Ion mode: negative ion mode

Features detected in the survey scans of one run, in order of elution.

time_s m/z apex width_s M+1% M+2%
726 127.942 8.1e0 5 - -
726 188.870 6.1e0 4 - -
726 287.792 6.1e0 5 - -
727 741.476 2.2e1 14 - -
727 187.859 9.8e0 12 - -
727 163.909 5.1e0 4 - -
727 114.941 2.3e1 9 - -
727 368.985 6.1e0 5 - -
727 227.797 5.9e0 5 - -
728 815.498 2.6e1 4 - -
729 145.936 1.9e1 10 - -
729 198.867 8.9e0 5 - -
729 134.898 2.6e1 6 - -
730 707.473 2.2e1 7 41 -
730 112.990 1.4e1 4 - -
730 200.859 1.3e1 4 - -
730 128.932 9.1e0 4 - -
730 101.935 1.7e1 9 - -
730 146.944 1.4e1 4 - -
730 113.928 7.1e0 5 - -
731 114.938 1.9e1 9 - -
731 174.870 1.5e1 9 - -
731 183.021 1.3e1 12 - -
731 174.876 1.3e1 3 - -
732 190.928 5.1e0 4 - -
732 178.858 6.1e0 6 - -
733 102.952 2.5e1 11 - -
733 118.997 1.3e1 15 - -
733 125.933 3.4e1 4 - -
733 134.994 1.1e1 4 - -
734 201.857 6.1e0 3 - -
734 146.940 1.8e1 3 - -
734 136.898 9.1e0 4 - -
735 134.990 1.0e1 5 - -
736 445.248 1.8e1 6 - -
736 118.930 1.4e1 4 - -
736 706.469 1.3e1 3 - -
737 815.496 3.8e1 4 - -
737 172.872 1.6e1 2 - -
737 270.874 6.1e0 6 - -
737 162.985 1.9e1 5 - -
737 817.508 1.0e1 4 - -
737 190.928 9.1e0 5 - -
737 187.982 8.1e0 7 - -
738 112.986 9.1e0 5 - -
738 126.935 8.1e0 4 - -
738 142.945 7.1e0 3 - -
738 709.494 8.1e0 6 - -
739 174.875 1.7e1 5 - -
740 486.281 7.1e0 5 - -
740 705.453 3.5e1 15 - -
740 679.405 8.1e0 5 - -
741 178.988 1.0e1 5 - -
741 112.993 9.1e0 4 - -
742 145.934 1.6e1 3 - -
742 685.488 1.4e1 8 - -
742 162.982 1.1e1 4 - -
742 134.993 8.1e0 3 - -
742 128.933 7.1e0 4 - -
743 485.288 3.1e1 18 - -
743 178.982 1.2e1 3 - -
743 312.181 6.8e0 6 - -
744 102.950 2.7e1 10 - -
744 110.951 1.0e1 4 - -
744 206.981 2.2e1 5 - -
744 118.937 1.7e1 6 - -
744 200.865 1.4e1 9 - -
744 126.937 8.0e0 5 - -
744 637.160 6.1e0 4 - -
745 125.930 3.8e1 4 - -
745 119.000 1.4e1 7 - -
745 101.934 1.3e1 4 - -
746 445.242 1.5e1 3 - -
746 113.932 9.1e0 13 - -
747 162.986 1.4e1 14 - -
747 183.020 8.1e0 4 - -
747 279.157 7.4e0 3 - -
748 187.855 8.7e0 6 - -
748 300.872 6.1e0 6 - -
749 741.484 2.6e1 7 - -
749 126.932 6.1e0 11 - -
749 705.462 3.3e1 9 - -
750 174.867 1.9e1 3 - -
750 200.869 1.2e1 6 - -
750 123.904 5.4e0 5 - -
751 311.174 3.3e1 4 - -
751 477.209 5.1e0 6 - -
752 183.022 8.1e0 4 - -
753 197.863 8.1e0 4 - -
753 134.901 1.9e1 3 - -
753 118.932 1.4e1 7 - -
754 198.875 9.1e0 4 - -
754 144.925 3.3e1 6 - -
755 112.990 1.3e1 9 - -
755 126.936 7.1e0 6 - -
755 169.879 5.1e0 6 - -
756 707.472 3.2e1 7 - -
756 129.936 1.1e1 3 - -
756 127.932 1.0e1 12 - -
757 485.281 3.1e1 4 - -
757 144.929 3.1e1 5 - -
757 101.924 8.0e0 5 - -
758 445.246 2.1e1 3 - -
758 815.502 4.3e1 9 - -
758 171.937 5.4e0 4 - -
759 312.182 1.2e1 7 - -
759 198.868 6.1e0 3 - -
760 216.858 9.5e0 5 - -
760 125.932 3.7e1 27 14 -
760 206.978 2.0e1 8 - -
760 134.989 1.1e1 4 - -
761 199.857 2.4e1 18 - -
761 144.928 3.4e1 21 - -
762 102.947 2.8e1 10 - -
762 146.938 1.8e1 3 - -
762 103.926 1.1e1 5 - -
762 189.876 5.1e0 4 - -
762 162.984 1.2e1 4 - -
762 681.451 5.1e0 3 - -
763 742.478 1.1e1 7 - -
763 109.944 6.1e0 5 - -
764 200.860 1.1e1 10 - -
764 103.922 1.0e1 8 - -
764 201.860 6.1e0 6 - -
765 705.460 3.6e1 8 - -
765 206.976 2.0e1 3 - -
765 917.468 5.1e0 3 - -
765 815.510 4.5e1 5 - -
765 476.202 7.1e0 4 - -
766 368.981 5.1e0 3 - -
766 707.476 3.7e1 10 - -
767 101.935 1.5e1 5 - -
767 118.994 9.5e0 5 - -
767 114.939 2.2e1 24 - -
767 174.872 1.3e1 3 - -
767 113.925 6.1e0 4 - -
768 708.469 1.7e1 8 - -
768 311.176 4.2e1 15 - -
768 112.990 1.4e1 6 - -
768 187.981 6.1e0 9 - -
768 681.404 5.5e0 6 - -
769 741.468 2.9e1 6 - -
769 206.981 2.0e1 4 - -
769 145.930 1.3e1 5 - -
769 154.939 6.3e0 5 - -
769 125.930 3.5e1 10 - -
769 817.486 1.2e1 7 - -
770 476.196 8.0e0 4 - -
770 216.861 1.2e1 7 - -
770 176.865 9.3e0 5 - -
770 118.998 8.1e0 3 - -
770 104.934 6.0e0 4 - -
770 123.909 5.1e0 6 - -
771 705.449 3.5e1 5 - -
771 125.934 2.8e1 6 - -
771 274.801 1.0e1 3 - -
771 187.861 8.1e0 3 - -
772 102.951 1.7e1 4 - -
772 183.023 1.2e1 5 - -
772 136.894 1.0e1 4 - -
773 742.472 1.4e1 5 - -
773 299.268 2.3e1 4 - -
774 127.933 9.1e0 6 - -
774 134.897 2.0e1 19 - -
775 816.513 3.0e1 10 - -
775 279.166 9.1e0 9 - -
775 119.002 9.1e0 4 - -
775 201.866 7.9e0 3 - -
776 685.491 2.8e1 6 - -
776 200.862 1.6e1 8 - -
776 118.926 1.2e1 8 - -
777 741.480 2.9e1 6 - -
777 112.991 1.3e1 9 - -
777 101.937 1.8e1 9 - -
777 113.927 7.1e0 5 - -
777 274.794 6.1e0 4 - -
778 137.011 3.1e1 30 - -
778 708.457 1.5e1 6 - -
778 309.177 8.1e0 4 - -
778 445.229 8.1e0 6 - -
778 686.500 1.2e1 7 - -
778 118.996 8.6e0 4 - -
780 325.183 9.0e0 3 - -
780 501.163 6.1e0 6 - -
780 114.941 2.4e1 6 - -
781 102.948 2.6e1 6 - -
781 705.462 4.0e1 8 - -
782 103.920 7.1e0 5 - -
783 311.169 3.0e1 3 - -
783 309.182 1.2e1 3 - -
783 178.982 9.1e0 5 - -
784 299.264 3.3e1 7 - -
784 173.937 5.1e0 4 - -
784 175.877 6.1e0 5 - -
785 705.453 4.9e1 5 - -
785 713.187 7.1e0 3 - -
785 741.477 3.3e1 10 - -
785 113.930 1.3e1 4 - -
786 112.987 1.7e1 11 - -
786 815.498 5.1e1 10 - -
786 742.456 1.9e1 4 - -
786 162.985 1.0e1 8 - -
787 401.788 5.1e0 6 - -
787 707.473 4.4e1 16 - -
788 137.012 2.6e1 18 - -
788 187.977 7.1e0 4 - -
788 173.875 1.0e1 5 - -
789 145.933 1.2e1 4 - -
789 176.862 1.1e1 5 - -
789 118.999 6.1e0 4 - -
789 144.930 3.1e1 6 - -
789 708.490 2.1e1 4 - -
790 174.871 1.7e1 17 - -
790 146.930 9.3e0 4 - -
791 102.947 2.4e1 5 - -
791 686.495 1.5e1 8 - -
792 741.469 3.6e1 6 - -
792 706.453 2.2e1 4 - -
792 101.934 1.7e1 12 - -
792 114.938 2.6e1 8 - -
792 118.928 1.7e1 3 - -
792 713.178 7.1e0 7 - -
793 272.796 1.4e1 5 - -
794 144.925 3.3e1 7 - -
794 344.879 7.0e0 6 - -
795 112.989 1.4e1 4 - -
795 128.936 7.8e0 8 - -
796 311.177 2.2e1 8 - -
796 200.866 1.4e1 5 - -
796 274.794 9.1e0 2 - -
796 707.467 4.9e1 7 - -
796 709.497 1.3e1 3 - -
796 136.901 1.0e1 4 - -
797 831.517 1.3e1 4 - -
797 146.948 1.0e1 3 - -
797 128.933 9.1e0 5 - -
798 705.458 5.0e1 11 - -
799 102.950 2.2e1 7 - -
799 118.934 1.8e1 6 - -
799 136.894 9.1e0 3 - -
800 741.480 3.7e1 4 - -
800 272.793 1.6e1 4 - -
801 173.875 1.1e1 6 - -
802 486.293 2.8e1 6 - -
802 200.862 2.0e1 6 - -
802 311.170 1.2e1 4 - -
802 299.264 1.0e1 3 - -
803 118.931 1.4e1 3 - -
804 707.476 4.3e1 6 - -
804 114.936 2.6e1 4 - -
805 816.511 3.4e1 5 - -
805 743.462 1.4e1 6 - -
805 128.935 8.1e0 4 - -
806 206.978 1.3e1 4 - -
806 759.496 6.1e0 3 - -
807 114.940 2.2e1 6 - -
807 817.504 2.1e1 7 - -
807 299.264 1.6e1 6 - -
808 705.456 5.7e1 14 - -
808 142.952 7.1e0 4 - -
808 162.990 7.9e0 6 - -
808 198.869 7.1e0 4 - -
808 818.497 5.1e0 4 - -
809 137.010 2.0e1 4 - -
809 112.991 1.3e1 8 - -
809 639.388 1.2e1 6 - -
809 429.804 7.6e0 4 - -
810 197.870 8.0e0 5 - -
810 145.933 9.1e0 3 - -
810 709.505 7.1e0 5 - -
811 199.856 3.1e1 12 - -
811 174.869 2.0e1 9 - -
812 200.858 1.8e1 5 - -
813 154.948 5.1e0 4 - -
813 708.469 2.4e1 6 - -
813 101.934 2.4e1 7 - -
813 172.869 1.3e1 7 - -
814 706.473 2.6e1 5 - -
814 128.934 9.4e0 4 - -
814 176.860 1.2e1 4 - -
814 109.944 5.1e0 4 - -
815 742.487 1.7e1 5 - -
815 173.865 8.1e0 4 - -
816 311.176 1.7e1 9 - -
816 125.932 4.3e1 68 - -
817 741.483 4.1e1 20 - -
817 144.926 4.0e1 24 - -
817 189.862 6.1e0 5 - -
818 708.484 3.2e1 13 - -
818 707.467 6.3e1 18 - -
818 272.801 1.5e1 7 - -
819 114.942 2.4e1 4 - -
820 144.929 3.8e1 3 - -
820 485.290 6.6e1 6 - -
820 217.854 7.1e0 4 - -
821 685.487 3.5e1 31 - -
821 200.861 2.4e1 4 - -
821 113.934 1.1e1 7 - -
821 705.465 6.3e1 6 - -
821 339.203 1.4e1 5 - -
821 127.935 9.1e0 7 - -
822 145.926 7.1e0 6 - -
822 707.462 6.4e1 6 - -
822 206.977 9.1e0 4 - -
823 679.405 9.1e0 2 - -
823 709.484 1.4e1 4 - -
823 102.932 1.0e1 4 - -
824 755.460 5.1e0 4 - -
824 129.938 1.2e1 6 - -
824 853.458 7.1e0 4 - -
825 485.285 5.0e1 3 - -
825 713.187 1.2e1 4 - -
825 136.897 1.2e1 5 - -
825 118.020 5.1e0 7 - -
826 200.866 2.1e1 7 - -
826 101.935 1.9e1 11 - -
826 118.928 1.6e1 3 - -
826 325.194 1.4e1 4 - -
826 818.541 7.1e0 6 - -
826 134.903 2.0e1 6 - -
826 127.940 9.5e0 4 - -
827 118.933 1.8e1 15 - -
828 486.305 1.9e1 3 - -
828 697.508 1.5e1 8 - -
828 172.874 1.1e1 3 - -
828 201.857 8.1e0 5 - -
828 817.496 1.6e1 5 - -
829 113.930 1.4e1 6 - -
829 141.927 7.1e0 3 - -
830 189.856 8.6e0 5 - -
830 687.507 8.1e0 4 - -
830 169.882 8.1e0 5 - -
831 697.485 8.1e0 6 - -
831 126.935 7.1e0 3 - -
831 741.480 4.6e1 4 - -
833 117.931 5.3e1 57 - -
833 816.511 4.1e1 13 - -
833 145.927 1.3e1 8 - -
833 311.171 7.3e0 5 - -
834 142.943 8.1e0 4 - -
834 183.022 1.0e1 8 - -
835 325.190 1.3e1 9 - -
835 299.265 9.8e0 5 - -
835 818.545 9.1e0 4 - -
835 706.457 3.5e1 6 - -
836 708.476 3.9e1 16 - -
837 189.860 1.1e1 5 - -
837 128.934 9.4e0 3 - -
837 113.932 1.5e1 7 - -
838 741.488 4.9e1 6 - -
838 137.011 2.6e1 7 - -
838 102.936 1.7e1 4 - -
838 118.934 1.6e1 13 - -
838 154.950 6.1e0 6 - -
838 486.285 1.4e1 5 - -
839 118.016 4.4e0 3 - -
840 114.941 2.6e1 11 - -
840 134.899 2.1e1 9 - -
840 757.497 5.2e0 4 - -
841 685.491 4.2e1 13 - -
841 697.511 1.5e1 6 - -
841 853.381 1.0e1 4 - -
841 137.013 1.8e1 7 - -
842 708.480 3.8e1 4 - -
842 136.897 9.5e0 5 - -
843 325.198 1.7e1 6 - -
843 637.153 1.2e1 6 - -
843 283.788 8.1e0 4 - -
844 486.303 1.2e1 3 - -
844 141.930 8.1e0 5 - -
845 200.863 3.0e1 11 - -
845 485.295 3.9e1 4 - -
845 101.936 2.8e1 18 - -
845 134.897 2.2e1 10 - -
845 877.522 6.1e0 4 - -
846 817.502 1.6e1 5 - -
846 172.871 1.1e1 6 - -
846 223.042 1.0e1 4 - -
847 741.478 5.7e1 23 45 -
847 457.807 7.0e0 4 - -
848 817.485 1.5e1 5 - -
848 709.472 2.3e1 4 - -
848 714.171 1.2e1 3 - -
849 815.517 6.2e1 5 - -
849 283.781 8.1e0 5 - -
849 137.016 2.2e1 10 - -
849 201.864 8.1e0 3 - -
849 457.816 6.1e0 4 - -
850 199.857 3.8e1 25 - -
850 136.898 1.5e1 5 - -
850 670.524 9.1e0 4 - -
851 1119.826 6.1e0 6 - -
851 783.426 7.1e0 3 - -
852 686.500 2.4e1 11 - -
852 599.333 8.9e0 7 - -
853 817.500 1.8e1 4 - -
853 174.865 2.3e1 3 - -
853 447.247 1.1e1 3 - -
854 817.519 1.8e1 7 - -
854 486.300 1.7e1 4 - -
